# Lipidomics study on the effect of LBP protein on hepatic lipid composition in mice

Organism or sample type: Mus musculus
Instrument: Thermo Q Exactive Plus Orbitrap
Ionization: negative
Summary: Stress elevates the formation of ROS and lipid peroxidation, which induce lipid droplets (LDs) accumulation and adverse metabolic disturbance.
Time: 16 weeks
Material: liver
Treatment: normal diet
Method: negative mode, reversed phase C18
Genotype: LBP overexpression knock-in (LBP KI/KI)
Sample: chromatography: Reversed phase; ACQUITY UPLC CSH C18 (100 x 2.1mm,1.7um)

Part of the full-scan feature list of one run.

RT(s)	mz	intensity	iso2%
2	215.0236	4.4e4	-
2	770.7954	4.3e4	-
5	257.9525	4.2e4	-
5	437.8456	4.1e4	-
5	267.1220	3.8e4	-
6	854.7635	4.2e4	-
6	660.7586	4.0e4	-
8	534.8006	6.1e4	-
8	262.8045	3.8e4	-
15	466.8966	3.9e4	-
27	492.8293	4.0e4	-
27	214.9923	4.0e4	-
28	229.8723	1.2e5	-
28	307.8537	9.5e4	-
28	268.7510	8.0e4	-
28	493.2386	7.9e4	-
28	375.8411	5.8e4	-
28	608.8068	5.7e4	-
28	513.3399	4.9e4	-
28	467.2392	3.9e4	-
28	247.9809	3.8e4	-
29	262.7668	2.6e5	-
29	252.7756	2.1e5	-
29	260.7699	2.0e5	-
29	219.8433	1.9e5	-
29	225.8954	1.7e5	-
29	264.7647	1.5e5	-
29	390.8688	1.3e5	-
29	336.8562	1.0e5	-
29	410.8616	9.3e4	-
29	270.7987	7.9e4	-
29	272.7958	6.2e4	-
29	404.8431	5.0e4	-
29	478.8481	4.1e4	-
29	303.1428	3.9e4	-
31	501.8564	5.4e4	-
32	468.8937	4.5e4	-
34	214.9518	4.4e4	-
34	411.8784	4.3e4	-
34	386.8566	4.1e4	-
